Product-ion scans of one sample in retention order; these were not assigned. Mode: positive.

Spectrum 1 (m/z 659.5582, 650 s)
147.1167 <4.7>
149.1311 <3.7>
161.1007 <3.7>
244.2163 <2.6>
288.0971 <3.6>
289.1400 <7.8>
290.1402 <6.3>
290.2122 <6.5>
291.1411 <6.7>
293.1183 <4.9>
293.1423 <3.5>
294.1664 <4.9>
295.1494 <3.2>
301.1190 <2.5>
347.2515 <3.5>
369.3259 <2.7>
387.2314 <2.5>
589.4786 <4.0>
589.5247 <6.1>
590.5233 <3.1>
591.4672 <2.7>
593.2743 <3.7>
656.5715 <3.1>
657.4236 <4.0>
657.5174 <6.4>
657.5907 <4.0>
659.5533 <100.0>

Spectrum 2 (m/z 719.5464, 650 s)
167.0679 <15.8>
169.0479 <19.5>
175.1515 <6.8>
195.0982 <7.0>
347.1418 <12.0>
348.1758 <14.4>
349.1865 <38.1>
350.1596 <8.7>
350.1974 <16.8>
351.1803 <10.4>
351.2090 <31.2>
352.1788 <8.0>
352.2122 <10.6>
355.1891 <16.3>
369.3534 <8.0>
439.3369 <9.2>
440.3401 <8.2>
442.3693 <6.6>
461.3246 <24.9>
463.2977 <12.5>
551.4987 <13.6>
647.5447 <7.3>
648.5305 <7.4>
716.5142 <9.7>
716.5503 <10.2>
717.3568 <6.8>
717.5589 <100.0>
719.5468 <59.2>

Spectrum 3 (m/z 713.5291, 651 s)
146.9821 <3.3>
343.1485 <10.1>
343.1754 <13.6>
344.1925 <3.2>
347.1522 <5.9>
349.1945 <8.5>
461.3223 <4.4>
551.5054 <3.9>
645.4410 <10.3>
645.5422 <100.0>
646.5430 <48.4>
647.5264 <6.6>
647.5628 <7.8>
711.5294 <8.1>
711.5751 <6.2>

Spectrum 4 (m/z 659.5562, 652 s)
109.1020 <2.7>
161.1299 <2.6>
201.1646 <2.4>
288.1276 <2.9>
289.1163 <4.5>
291.1387 <3.9>
291.1622 <3.2>
319.2331 <5.4>
320.2050 <3.4>
320.2351 <2.4>
369.3239 <2.9>
589.4799 <2.8>
591.4737 <3.0>
656.5150 <4.1>
656.5610 <5.4>
657.4810 <4.3>
657.5576 <5.4>
659.5549 <100.0>

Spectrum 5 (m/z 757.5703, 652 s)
208.0899 <4.9>
360.1548 <3.5>
360.1758 <4.3>
369.3516 <4.9>
387.2081 <8.0>
389.2267 <100.0>
390.2337 <30.2>
391.2131 <8.8>
619.5265 <48.5>
620.4151 <3.8>
620.5294 <30.0>
621.5291 <4.7>
728.5243 <3.2>
755.5524 <5.0>
757.5797 <63.2>

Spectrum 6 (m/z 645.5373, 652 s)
147.1129 <7.7>
260.1640 <6.3>
265.2763 <7.4>
276.1834 <5.3>
278.1723 <13.2>
281.1310 <5.3>
358.2416 <6.7>
642.5093 <5.2>
645.5393 <100.0>

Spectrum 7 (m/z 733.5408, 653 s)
183.0575 <3.5>
321.2040 <4.4>
333.1576 <3.5>
364.2036 <5.8>
365.1908 <100.0>
366.1956 <16.7>
367.1999 <4.8>
369.3521 <4.1>
477.3165 <4.2>
733.5397 <69.9>

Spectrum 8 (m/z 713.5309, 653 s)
329.2361 <3.7>
343.1463 <6.0>
343.1833 <4.7>
347.1460 <4.0>
349.1913 <6.3>
645.3997 <4.7>
645.5422 <100.0>
646.4433 <5.1>
646.5483 <46.1>
647.5405 <10.2>
711.5106 <3.1>
711.5576 <4.7>

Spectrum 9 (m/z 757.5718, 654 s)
389.2259 <100.0>
390.2292 <20.5>
391.2346 <4.5>
619.5287 <16.4>
620.4911 <4.8>
620.5323 <9.9>
755.5650 <4.9>
757.5763 <67.7>

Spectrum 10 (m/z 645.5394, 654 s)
133.0894 <4.9>
161.1367 <4.3>
276.1748 <4.7>
277.1065 <5.5>
277.1384 <22.9>
278.1297 <6.5>
278.1710 <7.0>
281.1306 <16.6>
357.2572 <4.8>
358.2495 <6.0>
369.3466 <5.7>
545.3164 <4.3>
645.5354 <100.0>

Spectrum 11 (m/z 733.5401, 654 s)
183.0610 <5.0>
362.1966 <4.2>
364.2097 <5.0>
365.1915 <100.0>
366.1958 <19.6>
367.1944 <3.2>
477.3207 <3.8>
733.5386 <59.5>

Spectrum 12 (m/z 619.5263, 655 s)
101.9943 <5.2>
204.9768 <9.4>
247.2402 <5.2>
250.1358 <4.9>
251.1185 <8.0>
253.0867 <8.9>
253.1384 <100.0>
254.1418 <15.7>
264.2687 <5.6>
271.9282 <5.5>
331.9535 <6.0>
332.9345 <6.8>
351.9325 <4.5>
415.9694 <7.0>
455.9915 <9.1>
457.9828 <5.8>
476.0031 <7.3>
477.9881 <8.9>
539.9889 <22.9>
541.0141 <5.8>
557.9936 <13.3>
590.4802 <5.6>
619.5236 <48.3>

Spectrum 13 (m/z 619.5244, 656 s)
124.0741 <5.5>
250.9144 <6.5>
253.1408 <100.0>
254.1502 <14.8>
254.8864 <6.0>
255.1447 <5.5>
282.2934 <6.7>
354.9468 <5.1>
373.9513 <5.4>
393.9755 <27.3>
395.9576 <6.0>
415.9626 <6.0>
435.9953 <7.1>
455.9322 <5.2>
477.9689 <19.4>
477.9987 <13.7>
539.9688 <15.7>
540.0126 <23.4>
557.9452 <6.5>
558.0088 <15.2>
619.5297 <34.8>

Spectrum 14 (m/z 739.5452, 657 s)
125.1261 <4.6>
184.0700 <6.4>
191.0648 <6.9>
357.2020 <4.9>
365.1501 <4.4>
365.1925 <9.3>
366.1808 <10.7>
367.1988 <13.0>
368.1910 <4.7>
369.2379 <5.5>
369.3506 <8.3>
371.1774 <10.5>
373.1889 <17.9>
374.1854 <5.2>
375.1721 <5.3>
375.2105 <12.9>
671.4570 <10.5>
671.5576 <100.0>
672.4629 <6.3>
672.5623 <48.8>
673.5182 <5.6>
673.5671 <12.6>
735.5398 <14.9>
736.5342 <7.9>
736.5878 <8.3>
737.5579 <4.7>
737.6052 <5.2>
739.5449 <7.1>

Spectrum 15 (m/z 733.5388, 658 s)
362.1940 <3.2>
365.1907 <100.0>
366.1955 <20.5>
367.1990 <3.3>
733.5358 <54.9>

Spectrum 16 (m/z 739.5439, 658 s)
170.1066 <3.1>
184.0664 <3.7>
191.0528 <3.6>
365.1939 <12.9>
366.1428 <4.5>
366.1896 <9.4>
367.1961 <12.0>
368.1595 <3.0>
368.2026 <3.8>
370.3530 <3.5>
371.1700 <4.4>
372.1846 <3.2>
373.1961 <33.6>
374.2042 <6.1>
375.2037 <4.9>
671.4525 <11.2>
671.5541 <100.0>
672.4450 <5.1>
672.5607 <35.7>
673.5684 <12.6>
735.3915 <3.1>
735.5067 <3.8>
735.5541 <8.4>
736.5579 <7.5>
737.5195 <6.8>

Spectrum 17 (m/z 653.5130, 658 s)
135.1119 <3.2>
147.1231 <3.8>
149.1367 <4.2>
253.1403 <9.6>
282.1733 <3.7>
283.0959 <4.0>
283.1501 <32.6>
284.1539 <5.8>
285.1653 <100.0>
286.1648 <15.9>
369.3564 <3.6>
592.4828 <3.3>
623.4835 <3.1>
651.4680 <7.1>
651.4997 <11.4>
653.5111 <48.2>

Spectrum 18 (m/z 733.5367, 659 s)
363.1768 <4.1>
365.1909 <100.0>
366.1927 <17.0>
731.5583 <3.3>
733.5336 <49.8>

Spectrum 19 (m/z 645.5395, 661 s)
107.0816 <6.0>
133.1009 <10.4>
135.1180 <9.9>
139.1079 <5.1>
147.1152 <8.8>
148.1268 <6.3>
161.1305 <9.4>
175.1475 <7.1>
176.1481 <5.0>
177.1463 <4.3>
179.1788 <8.1>
201.1681 <5.3>
205.1738 <4.2>
216.1810 <5.2>
219.2020 <4.9>
233.2258 <4.3>
275.1201 <100.0>
276.1214 <17.1>
277.1378 <18.0>
278.1265 <4.3>
278.1598 <7.2>
279.1624 <6.8>
361.2583 <4.3>
369.3501 <18.9>
370.3587 <7.3>
577.5126 <7.9>
643.4555 <20.6>
645.5405 <69.5>

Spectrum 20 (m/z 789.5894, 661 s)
210.1045 <6.4>
211.0569 <25.4>
339.1280 <7.4>
341.2093 <19.3>
357.1615 <33.0>
369.3545 <8.7>
373.1984 <4.6>
373.2303 <5.4>
374.2319 <5.7>
405.1880 <4.3>
405.2544 <18.4>
406.2584 <5.0>
417.2021 <4.1>
419.2261 <9.0>
420.2358 <10.3>
421.2222 <9.7>
422.1835 <6.1>
422.2247 <6.5>
423.2299 <7.3>
531.3878 <4.3>
673.5162 <4.4>
725.5087 <14.3>
785.5788 <5.1>
786.5912 <14.8>
787.3555 <4.7>
787.5391 <18.6>
787.5877 <50.0>
789.5917 <100.0>

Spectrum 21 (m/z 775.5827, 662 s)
161.1347 <7.9>
178.0970 <9.6>
184.0599 <10.8>
211.0905 <10.2>
222.1088 <12.9>
225.1054 <29.5>
275.1236 <20.5>
334.1710 <7.7>
369.3381 <9.0>
374.1877 <12.7>
391.2388 <8.2>
403.2143 <13.3>
404.2085 <14.3>
405.2048 <42.9>
405.2651 <11.9>
406.2240 <32.6>
407.2296 <39.8>
408.2115 <9.7>
409.2326 <11.8>
519.3464 <22.9>
703.5256 <10.2>
771.5559 <8.7>
771.5957 <11.5>
772.4683 <8.8>
772.5580 <32.8>
773.4755 <14.3>
773.5760 <61.9>
775.5867 <100.0>

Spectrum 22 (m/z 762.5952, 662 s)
170.1005 <7.8>
183.0602 <25.8>
210.1074 <100.0>
211.1148 <11.6>
250.1208 <7.6>
369.3550 <11.3>
375.2141 <11.7>
390.2278 <13.6>
391.2147 <11.3>
392.2066 <15.7>
392.2321 <15.4>
393.2042 <16.2>
394.2133 <11.3>
395.1515 <8.2>
395.2107 <8.4>
396.2190 <8.7>
477.3229 <10.2>
504.3629 <48.1>
505.3330 <9.2>
505.3676 <20.9>
697.5629 <29.5>
698.5803 <10.0>
758.5662 <9.1>
759.5409 <14.1>
759.5878 <17.7>
760.4537 <12.1>
760.6000 <99.2>
762.5889 <49.1>

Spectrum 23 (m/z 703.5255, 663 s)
335.1800 <100.0>
336.1836 <19.9>
703.5235 <56.5>

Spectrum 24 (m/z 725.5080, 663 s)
135.1148 <4.2>
149.1273 <3.4>
161.1316 <4.1>
215.1773 <3.1>
339.1500 <26.0>
340.1520 <3.8>
357.1629 <100.0>
358.1662 <23.2>
369.3437 <6.5>
370.3440 <4.6>
685.4327 <5.0>
723.5807 <3.0>
725.5128 <28.4>

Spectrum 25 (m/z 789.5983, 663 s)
210.1093 <4.2>
211.0566 <5.8>
241.1033 <4.0>
253.1415 <8.4>
339.1403 <5.9>
341.2053 <22.9>
342.2177 <6.8>
357.1624 <32.2>
369.3465 <5.2>
373.2309 <13.6>
390.1936 <4.2>
405.2552 <21.1>
406.2546 <4.5>
419.1626 <3.9>
419.2483 <7.4>
420.2375 <9.4>
421.2254 <3.9>
423.2271 <6.7>
703.5269 <4.3>
725.4096 <7.3>
725.5069 <33.5>
755.5481 <4.8>
785.5800 <5.3>
786.5953 <7.0>
787.4280 <5.9>
787.4829 <12.6>
787.5865 <79.4>
789.5959 <100.0>

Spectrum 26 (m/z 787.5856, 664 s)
184.0668 <3.6>
210.0997 <2.7>
211.0569 <6.7>
241.0928 <2.7>
253.1365 <2.9>
341.1652 <4.2>
341.2013 <14.3>
342.2004 <3.0>
373.2353 <6.7>
383.3324 <4.0>
384.3279 <2.6>
405.2563 <24.1>
406.2267 <5.5>
406.2595 <9.9>
415.2476 <14.8>
416.2487 <5.8>
417.2123 <3.3>
417.2413 <7.0>
419.2502 <3.2>
420.2048 <3.2>
420.2639 <2.7>
783.5535 <3.6>
783.6108 <6.5>
784.5750 <8.3>
784.6011 <9.5>
785.5782 <10.4>
785.6459 <6.0>
787.5872 <100.0>

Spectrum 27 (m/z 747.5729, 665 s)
156.1072 <4.7>
165.1603 <4.7>
182.0739 <10.2>
197.0681 <23.5>
198.0831 <4.7>
349.2001 <10.4>
375.2115 <5.5>
376.1956 <5.1>
376.2221 <7.0>
377.2295 <22.7>
378.1557 <4.8>
378.2012 <6.8>
378.2357 <5.2>
379.1868 <6.5>
415.2680 <7.9>
469.3398 <5.6>
470.3620 <5.9>
490.3497 <5.9>
491.3220 <19.4>
492.3359 <5.6>
551.4971 <17.7>
573.4818 <8.9>
743.5211 <8.3>
744.5760 <13.6>
745.4479 <10.8>
745.5872 <37.7>
745.6642 <4.7>
747.5631 <100.0>

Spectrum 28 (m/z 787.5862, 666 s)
184.0714 <1.2>
210.1097 <2.5>
212.0622 <1.8>
341.2082 <12.2>
342.2111 <3.2>
369.3446 <1.4>
373.2313 <5.4>
384.3313 <1.8>
405.2621 <20.7>
406.2578 <3.8>
415.2443 <12.5>
416.2123 <3.2>
416.2478 <4.8>
417.2377 <2.2>
419.2307 <3.0>
421.2452 <1.5>
648.5523 <1.4>
755.5637 <2.7>
756.5524 <1.4>
757.5797 <1.5>
783.5214 <1.6>
783.5964 <3.6>
784.5096 <1.4>
784.5875 <5.1>
785.4956 <1.3>
785.5773 <5.8>
785.6073 <5.5>
787.5854 <100.0>

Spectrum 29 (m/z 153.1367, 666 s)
96.0808 <19.9>
97.0874 <5.9>
109.0778 <6.3>
123.0909 <4.7>
125.0993 <7.9>
134.0607 <4.3>
153.1355 <100.0>

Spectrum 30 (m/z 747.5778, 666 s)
143.0716 <5.0>
161.1318 <5.7>
175.0987 <6.7>
182.0644 <3.4>
183.0547 <3.9>
197.0776 <37.4>
198.0795 <4.3>
349.1976 <5.9>
369.3488 <4.0>
375.2083 <5.3>
376.1862 <4.9>
377.2184 <17.3>
378.1667 <3.6>
378.2091 <7.0>
379.1545 <3.6>
379.2163 <5.5>
380.2191 <3.6>
469.3551 <8.2>
470.3528 <4.0>
491.2602 <5.4>
491.3317 <31.1>
492.3411 <6.7>
551.4870 <5.7>
573.4656 <3.7>
744.5374 <7.2>
745.4996 <5.4>
745.5878 <18.9>
747.5710 <100.0>

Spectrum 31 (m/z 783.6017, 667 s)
102.1226 <4.4>
135.0032 <4.2>
184.0691 <12.0>
341.2029 <19.8>
367.3361 <8.0>
373.2336 <12.7>
383.3344 <40.6>
384.2859 <4.1>
384.3398 <15.4>
385.3346 <3.9>
397.3319 <3.9>
405.1602 <5.0>
405.2612 <29.6>
415.2410 <100.0>
416.1855 <5.9>
416.2408 <22.0>
417.2293 <9.0>
645.5419 <46.6>
646.5463 <27.3>
647.5451 <12.0>
648.5674 <8.4>
701.5740 <5.8>
703.5627 <5.0>
755.5593 <7.7>
780.5867 <4.5>
780.6522 <4.6>
781.5615 <8.6>
783.5910 <72.9>

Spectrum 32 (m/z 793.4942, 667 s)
147.1162 <8.9>
149.1311 <9.5>
175.0865 <8.1>
241.1109 <7.2>
339.1554 <20.6>
341.1824 <9.9>
341.2057 <10.9>
342.2085 <10.9>
357.1616 <100.0>
358.1702 <26.9>
359.1552 <7.9>
369.3418 <20.7>
370.3495 <10.5>
373.2222 <8.4>
405.2256 <7.4>
421.2102 <9.2>
423.2255 <7.8>
725.3967 <8.1>
725.5069 <52.9>
726.4705 <20.6>
726.5148 <24.4>
727.5054 <9.6>
789.5129 <17.0>
789.6029 <45.3>
790.5136 <14.1>
790.6009 <53.3>
791.4922 <11.7>
791.6080 <45.6>

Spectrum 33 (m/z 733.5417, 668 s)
161.1352 <3.3>
209.1190 <3.8>
332.1843 <23.2>
333.1843 <5.7>
363.1774 <10.3>
363.2109 <18.3>
364.2065 <83.5>
365.0704 <3.4>
365.1925 <100.0>
366.2015 <25.6>
369.3486 <3.4>
383.3226 <5.9>
397.3466 <3.9>
477.3575 <3.1>
717.5980 <3.1>
731.4672 <4.9>
731.5406 <16.0>
733.5510 <63.6>

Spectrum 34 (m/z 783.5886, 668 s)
158.9620 <4.2>
341.2057 <15.2>
367.3432 <4.0>
373.2318 <14.2>
383.3267 <38.0>
384.3283 <9.3>
405.2523 <13.3>
415.2430 <100.0>
416.1570 <7.2>
416.2048 <8.3>
416.2443 <30.9>
417.2467 <9.2>
419.2458 <3.5>
645.4758 <8.3>
645.5424 <51.2>
646.4558 <3.5>
646.5497 <22.4>
647.3066 <3.3>
647.4760 <4.4>
647.5562 <29.5>
648.5246 <4.4>
648.5631 <8.4>
755.5498 <5.4>
780.5913 <4.4>
780.6609 <5.3>
781.5571 <6.0>
781.6047 <5.3>
783.5956 <77.5>

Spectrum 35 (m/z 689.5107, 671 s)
321.1666 <100.0>
322.1687 <17.7>
619.5318 <3.9>
689.5123 <39.9>

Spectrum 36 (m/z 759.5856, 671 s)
135.0032 <12.0>
182.0724 <12.3>
210.1129 <6.7>
367.3318 <7.0>
369.3428 <11.1>
370.3600 <6.6>
375.2214 <7.4>
387.1879 <6.9>
389.2281 <42.2>
390.2335 <22.2>
391.2444 <100.0>
392.2099 <14.3>
392.2452 <15.3>
393.1768 <6.2>
393.2199 <13.0>
393.2732 <7.6>
394.2114 <10.6>
395.1665 <6.8>
504.3643 <9.5>
620.5352 <10.4>
689.4736 <7.4>
689.5249 <11.1>
755.5915 <6.4>
756.5563 <6.5>
756.6069 <11.0>
757.4731 <9.2>
757.5723 <55.9>
759.5890 <84.1>

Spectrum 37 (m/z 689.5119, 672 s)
321.1651 <100.0>
322.1690 <15.8>
689.5116 <35.9>

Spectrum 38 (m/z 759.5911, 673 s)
147.1084 <3.8>
182.0723 <4.3>
373.2307 <3.4>
375.2107 <4.6>
389.2290 <18.5>
390.2206 <4.9>
391.2437 <100.0>
392.2468 <17.9>
393.2258 <6.7>
395.2132 <3.3>
477.3087 <4.3>
621.4777 <3.4>
689.5034 <4.9>
755.5948 <3.6>
756.6233 <3.0>
757.5810 <18.0>
759.5916 <79.2>

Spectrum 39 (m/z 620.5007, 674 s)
252.1544 <100.0>
253.1564 <11.4>
620.4980 <27.4>

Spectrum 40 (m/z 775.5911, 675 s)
197.0684 <11.4>
224.1243 <22.0>
240.1720 <6.6>
359.2183 <9.6>
369.3452 <10.2>
374.1683 <8.3>
374.1945 <15.3>
403.1982 <10.6>
403.2440 <11.0>
405.1747 <11.8>
405.2143 <27.6>
405.2558 <67.2>
406.2221 <18.1>
406.2525 <18.1>
407.2044 <22.5>
407.2415 <39.5>
408.2361 <17.0>
518.3644 <7.4>
707.5323 <12.1>
707.5920 <9.0>
742.5254 <12.0>
743.5283 <11.8>
771.6240 <7.0>
772.5450 <17.5>
772.5847 <23.4>
773.5769 <58.7>
773.5920 <60.5>
775.5994 <100.0>

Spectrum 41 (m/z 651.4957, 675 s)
280.1712 <3.2>
281.1512 <3.6>
282.1667 <4.4>
283.1490 <100.0>
284.1554 <20.2>
285.1559 <3.7>
648.3457 <4.0>
648.4384 <3.5>
648.5469 <5.3>
649.5745 <4.5>
651.4917 <36.2>

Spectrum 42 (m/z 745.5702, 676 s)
128.0672 <6.0>
168.0632 <19.3>
169.0655 <7.5>
183.0674 <5.9>
189.0846 <7.6>
195.1008 <5.8>
197.0778 <7.4>
209.1172 <6.0>
341.2020 <12.5>
359.2166 <17.1>
369.3499 <6.0>
374.1967 <5.3>
375.2072 <40.3>
376.2047 <26.3>
377.2311 <81.6>
378.2220 <22.4>
379.2071 <12.2>
381.2553 <5.6>
490.3506 <7.4>
491.3250 <8.2>
674.5344 <6.5>
674.5677 <6.5>
678.6268 <5.6>
742.5340 <11.2>
742.6036 <5.2>
743.4946 <13.5>
743.5511 <48.4>
745.5724 <100.0>

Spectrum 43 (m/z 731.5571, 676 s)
135.0027 <3.7>
147.1174 <4.6>
155.0307 <11.6>
332.1757 <4.9>
333.1726 <4.1>
359.2171 <4.2>
362.1843 <4.0>
363.1786 <37.0>
363.2150 <100.0>
364.0917 <4.8>
364.2048 <45.7>
365.2010 <28.9>
366.2058 <4.1>
369.3457 <8.2>
449.2838 <7.1>
579.5317 <8.9>
601.5042 <6.4>
659.5089 <4.2>
659.5585 <7.9>
660.4427 <4.3>
660.4973 <5.2>
660.5443 <15.1>
661.5571 <5.5>
687.4330 <5.2>
728.5609 <4.0>
728.6463 <3.8>
729.5989 <10.3>
731.5674 <46.1>

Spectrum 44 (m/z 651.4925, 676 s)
175.1356 <3.6>
264.2565 <3.5>
280.1560 <4.5>
282.1738 <4.9>
283.0822 <3.8>
283.1482 <100.0>
284.0883 <4.2>
284.1493 <8.0>
285.1399 <4.5>
285.1647 <7.7>
363.2955 <4.0>
369.3518 <4.3>
591.4724 <5.2>
608.4751 <3.6>
648.5484 <10.3>
649.4630 <5.1>
649.5662 <11.3>
651.4969 <40.0>

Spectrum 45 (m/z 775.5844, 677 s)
184.0723 <13.5>
197.0765 <14.3>
210.1124 <9.4>
224.1249 <37.4>
225.1045 <7.4>
374.1863 <15.3>
389.1963 <8.6>
404.1950 <8.0>
405.2510 <53.2>
406.1579 <9.8>
406.2171 <14.6>
406.2586 <18.3>
407.1871 <16.8>
407.2401 <33.4>
408.2544 <11.1>
409.2537 <10.2>
518.3740 <14.6>
519.3605 <12.6>
708.5362 <6.9>
708.5940 <6.7>
742.5202 <11.7>
771.5902 <13.0>
772.5724 <10.0>
772.6308 <6.9>
773.2739 <6.5>
773.4839 <16.2>
773.5958 <66.5>
775.5818 <100.0>

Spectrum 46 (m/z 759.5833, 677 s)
389.2277 <14.1>
390.2388 <4.4>
391.2428 <100.0>
392.2435 <22.3>
393.2373 <6.0>
394.2269 <3.7>
757.4974 <3.9>
757.5762 <13.3>
759.5862 <78.8>

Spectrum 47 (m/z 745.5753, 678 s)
168.0613 <8.5>
169.0598 <6.7>
183.0605 <8.3>
189.0866 <8.7>
239.1190 <6.4>
359.2232 <14.7>
369.3506 <6.0>
375.1581 <15.2>
375.2152 <57.5>
376.2103 <22.8>
377.1107 <6.2>
377.2251 <100.0>
378.2273 <32.9>
379.1701 <8.3>
379.2191 <21.3>
380.2166 <5.3>
391.2439 <5.0>
462.3245 <9.1>
491.3256 <6.1>
607.4402 <6.8>
607.4746 <6.3>
673.5410 <6.4>
674.5909 <5.8>
727.5816 <5.0>
742.5270 <6.1>
743.4251 <6.6>
743.5631 <57.8>
745.5732 <97.1>

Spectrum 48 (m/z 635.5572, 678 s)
223.1335 <2.3>
226.9554 <4.0>
264.2548 <1.7>
267.1561 <10.6>
268.1603 <2.4>
633.4320 <1.8>
633.4771 <2.6>
633.5434 <6.7>
635.5578 <100.0>

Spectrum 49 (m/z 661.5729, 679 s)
135.1205 <3.0>
223.1284 <8.1>
291.1598 <22.5>
292.1558 <7.4>
293.1582 <4.4>
295.1279 <2.6>
296.1434 <3.2>
319.2070 <2.6>
369.3338 <2.9>
373.1961 <2.7>
591.4722 <6.1>
592.4722 <3.9>
658.5574 <2.9>
659.4199 <3.6>
659.4928 <10.5>
659.5453 <12.3>
661.5708 <100.0>

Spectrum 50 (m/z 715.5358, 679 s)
135.0027 <7.6>
159.1124 <8.0>
161.1310 <7.8>
167.0716 <6.8>
345.1916 <11.0>
347.1774 <88.2>
348.1870 <18.5>
349.1012 <5.6>
349.1447 <24.4>
349.1979 <97.1>
350.1972 <15.7>
351.1484 <7.5>
369.3335 <7.5>
369.3562 <9.1>
415.2909 <7.0>
644.5991 <6.4>
645.5449 <100.0>
646.4764 <13.0>
646.5450 <37.2>
647.3962 <6.7>
647.4478 <7.5>
647.5577 <81.8>
648.5032 <8.0>
648.5615 <64.6>
649.5663 <13.6>
712.6263 <5.6>
713.5466 <15.0>
715.5334 <88.9>

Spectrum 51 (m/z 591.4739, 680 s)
95.0796 <3.7>
215.1677 <5.0>
223.1268 <100.0>
224.1347 <19.2>
225.1316 <3.1>
369.3459 <3.3>
589.3408 <3.1>
589.3900 <3.3>
591.4667 <40.8>

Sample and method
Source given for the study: animalia
MS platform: maXis
Preparation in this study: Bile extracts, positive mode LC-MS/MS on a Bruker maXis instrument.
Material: bile
Method: positive mode LC-MS/MS, maXis
Dataset: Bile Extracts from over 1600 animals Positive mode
